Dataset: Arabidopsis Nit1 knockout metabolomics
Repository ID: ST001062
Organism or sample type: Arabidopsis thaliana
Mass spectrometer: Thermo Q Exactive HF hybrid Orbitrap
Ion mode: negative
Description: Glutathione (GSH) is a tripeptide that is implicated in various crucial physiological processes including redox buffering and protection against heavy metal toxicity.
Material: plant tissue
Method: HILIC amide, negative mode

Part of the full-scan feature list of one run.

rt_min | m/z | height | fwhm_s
10.14 | 174.319 | 5.2e5 | 2
10.14 | 177.816 | 4.5e5 | 7
10.14 | 759.769 | 4.5e5 | 10
10.14 | 548.853 | 4.4e5 | 7
10.14 | 306.385 | 2.9e5 | 3
10.14 | 148.956 | 2.5e5 | 1
10.14 | 434.710 | 2.3e5 | 2
10.15 | 499.852 | 2.6e6 | 6
10.15 | 824.748 | 1.1e6 | 6
10.15 | 174.321 | 6.8e5 | 3
10.15 | 175.594 | 6.3e5 | 2
10.15 | 439.869 | 4.5e5 | 4
10.15 | 442.861 | 4.5e5 | 4
10.15 | 192.949 | 3.1e5 | 5
10.15 | 303.454 | 3.0e5 | 2
10.15 | 216.966 | 2.9e5 | 3
10.15 | 102.970 | 2.9e5 | 6
10.15 | 508.346 | 2.7e5 | 3
10.15 | 310.912 | 2.5e5 | 6
10.16 | 150.953 | 4.8e5 | 9
10.16 | 372.902 | 3.0e5 | 4
10.16 | 163.950 | 2.8e5 | 6
10.16 | 311.521 | 2.4e5 | 3
10.16 | 298.515 | 2.3e5 | 2
10.16 | 130.965 | 3.2e6 | 6
10.16 | 76.230 | 1.3e6 | 6
10.16 | 290.934 | 9.0e5 | 8
10.16 | 86.975 | 6.3e5 | 10
10.16 | 500.353 | 5.0e5 | 6
10.16 | 108.720 | 3.7e5 | 6
10.16 | 437.868 | 3.1e5 | 5
10.17 | 694.789 | 3.2e6 | 6
10.17 | 451.862 | 3.0e6 | 7
10.17 | 76.228 | 2.6e6 | 6
10.17 | 629.810 | 2.1e6 | 6
10.17 | 118.965 | 1.7e6 | 7
10.17 | 182.945 | 1.1e6 | 10
10.17 | 312.904 | 9.6e5 | 6
10.17 | 108.718 | 7.5e5 | 6
10.17 | 630.311 | 6.7e5 | 3
10.17 | 62.759 | 6.0e5 | 6
10.17 | 632.788 | 5.8e5 | 3
10.17 | 581.821 | 5.8e5 | 8
10.17 | 565.332 | 5.2e5 | 5
10.17 | 177.818 | 4.9e5 | 6
10.17 | 501.848 | 4.9e5 | 6
10.17 | 698.782 | 4.0e5 | 2
10.17 | 455.855 | 2.9e5 | 4
10.17 | 298.512 | 2.9e5 | 4
10.17 | 695.291 | 2.9e5 | 4
10.17 | 311.525 | 2.6e5 | 3
10.18 | 241.012 | 1.6e6 | 2
10.18 | 649.001 | 1.0e6 | 2
10.18 | 388.976 | 8.5e5 | 2
10.18 | 430.952 | 7.4e5 | 2
10.18 | 567.808 | 6.7e5 | 4
10.18 | 472.929 | 5.7e5 | 1
10.18 | 172.163 | 5.4e5 | 7
10.18 | 700.745 | 4.5e5 | 3
10.18 | 444.822 | 2.9e5 | 3
10.19 | 570.787 | 2.2e6 | 3
10.19 | 565.048 | 1.8e6 | 2
10.19 | 502.830 | 8.0e5 | 3
10.19 | 177.951 | 6.9e5 | 9
10.19 | 365.972 | 5.2e5 | 2
10.19 | 391.954 | 5.0e5 | 2
10.19 | 174.962 | 3.1e6 | 8
10.19 | 98.955 | 9.3e5 | 4
10.19 | 278.880 | 5.1e5 | 2
10.19 | 437.851 | 4.8e5 | 3
10.19 | 164.926 | 4.1e5 | 14
10.19 | 362.833 | 2.7e5 | 3
10.20 | 174.911 | 1.9e6 | 4
10.21 | 174.948 | 2.8e6 | 4
10.21 | 325.897 | 6.2e5 | 9
10.21 | 195.938 | 3.1e5 | 4
10.21 | 452.866 | 2.8e5 | 4
10.22 | 242.943 | 3.4e5 | 15
10.24 | 175.594 | 3.8e5 | 4
10.24 | 178.977 | 2.3e5 | 2
10.25 | 235.926 | 3.9e5 | 10
10.25 | 172.164 | 3.0e5 | 5
10.25 | 352.857 | 2.2e5 | 3
10.26 | 222.899 | 5.0e5 | 4
10.27 | 174.996 | 1.5e6 | 5
10.27 | 174.941 | 4.2e5 | 4
10.28 | 91.002 | 1.7e6 | 4
10.29 | 304.983 | 2.8e5 | 3
10.31 | 174.915 | 1.0e6 | 5
10.33 | 128.034 | 1.6e6 | 6
10.33 | 175.000 | 7.0e5 | 3
10.33 | 100.932 | 3.3e5 | 18
10.33 | 173.926 | 3.3e5 | 14
10.34 | 206.972 | 9.8e5 | 11
10.34 | 178.977 | 3.9e5 | 7
10.34 | 225.897 | 2.5e5 | 13
10.37 | 129.935 | 2.2e5 | 16
10.49 | 197.889 | 7.9e5 | 27
10.49 | 322.917 | 7.4e5 | 18
10.49 | 101.023 | 6.2e5 | 12
10.49 | 306.939 | 2.4e5 | 16
10.49 | 136.871 | 2.1e5 | 14
10.50 | 133.013 | 3.1e5 | 19
10.50 | 207.918 | 2.1e5 | 20
10.54 | 338.895 | 8.0e5 | 31
10.54 | 112.984 | 4.3e5 | 18
10.55 | 192.958 | 1.2e6 | 19
10.55 | 153.899 | 2.9e5 | 22
10.55 | 199.886 | 2.5e5 | 27
10.62 | 101.023 | 6.2e5 | 5
10.72 | 133.013 | 3.1e5 | 5
10.73 | 170.832 | 6.6e5 | 28
10.73 | 101.023 | 6.0e5 | 5
10.73 | 168.835 | 4.8e5 | 28
10.73 | 160.841 | 4.5e5 | 34
10.73 | 172.829 | 3.7e5 | 29
10.74 | 162.838 | 4.3e5 | 37
10.76 | 146.960 | 3.1e5 | 12
10.83 | 141.867 | 3.7e5 | 12
10.83 | 133.013 | 3.5e5 | 4
10.83 | 143.864 | 2.1e5 | 16
10.83 | 209.949 | 3.8e6 | 30
10.83 | 213.883 | 3.1e5 | 36
10.88 | 195.855 | 1.2e6 | 67
10.88 | 101.023 | 6.4e5 | 6
10.94 | 224.909 | 9.8e5 | 58
10.94 | 133.013 | 4.4e5 | 7
10.94 | 141.867 | 3.7e5 | 11
10.95 | 143.864 | 2.3e5 | 11
10.96 | 201.847 | 2.9e5 | 54
10.96 | 191.019 | 2.7e6 | 151
10.96 | 101.023 | 7.1e5 | 9
10.96 | 132.867 | 2.3e5 | 6
10.97 | 133.013 | 5.4e5 | 18
11.00 | 146.938 | 3.2e5 | 29
11.03 | 187.860 | 3.8e6 | 138
11.03 | 189.857 | 2.3e6 | 133
11.03 | 197.852 | 1.5e6 | 63
11.05 | 146.938 | 3.2e5 | 5
11.05 | 185.865 | 2.2e5 | 132
11.08 | 112.985 | 4.8e5 | 5
11.13 | 128.034 | 1.6e6 | 90
11.13 | 240.902 | 6.4e5 | 170
11.13 | 103.919 | 2.2e5 | 5
11.14 | 191.855 | 3.9e5 | 138
11.21 | 222.874 | 5.9e5 | 83
11.22 | 132.867 | 2.2e5 | 4
11.24 | 141.867 | 3.1e5 | 11
11.26 | 101.023 | 6.2e5 | 6
11.32 | 224.871 | 5.0e5 | 79
11.34 | 226.869 | 2.6e5 | 75
11.34 | 103.919 | 2.5e5 | 12
11.36 | 101.023 | 6.5e5 | 4
11.36 | 133.013 | 5.0e5 | 8
11.37 | 168.886 | 1.4e6 | 37
11.38 | 146.938 | 4.0e5 | 22
11.38 | 132.867 | 2.7e5 | 10
11.41 | 103.919 | 2.6e5 | 6
11.48 | 101.023 | 6.6e5 | 11
11.48 | 133.013 | 5.2e5 | 8
11.48 | 141.867 | 3.0e5 | 15
11.53 | 112.984 | 5.7e5 | 25
11.54 | 101.023 | 7.2e5 | 5
11.55 | 133.013 | 4.8e5 | 5
11.56 | 190.928 | 4.9e5 | 94
11.64 | 132.867 | 2.8e5 | 13
11.65 | 103.919 | 3.0e5 | 12
11.67 | 101.023 | 6.5e5 | 3
11.68 | 146.938 | 4.2e5 | 30
11.69 | 206.972 | 4.8e5 | 38
11.70 | 180.973 | 9.6e5 | 36
11.70 | 154.973 | 2.9e5 | 35
11.70 | 152.978 | 2.4e5 | 21
11.72 | 195.905 | 2.7e6 | 88
11.72 | 168.886 | 1.6e6 | 50
11.72 | 186.897 | 4.0e5 | 104
11.72 | 122.893 | 3.6e5 | 109
11.72 | 103.919 | 3.3e5 | 19
11.72 | 213.916 | 2.8e5 | 81
11.73 | 178.977 | 7.0e5 | 34
11.73 | 132.867 | 2.8e5 | 12
11.73 | 133.013 | 5.5e5 | 9
11.73 | 112.985 | 5.3e5 | 3
11.76 | 239.904 | 1.3e6 | 91
11.78 | 242.899 | 4.0e5 | 82
11.78 | 256.955 | 2.2e5 | 69
11.78 | 60.474 | 2.2e5 | 87
11.81 | 101.023 | 5.4e5 | 2
11.85 | 133.013 | 5.7e5 | 8
11.86 | 212.884 | 7.6e5 | 115
11.93 | 133.013 | 6.4e5 | 5
11.96 | 101.023 | 6.6e5 | 9
12.00 | 112.984 | 5.7e5 | 20
12.01 | 132.867 | 2.8e5 | 8
12.01 | 216.877 | 3.7e6 | 115
12.01 | 103.919 | 2.9e5 | 2
12.04 | 101.023 | 5.8e5 | 3
12.12 | 103.919 | 2.9e5 | 4
12.16 | 215.880 | 2.8e5 | 120
12.16 | 132.867 | 2.6e5 | 17
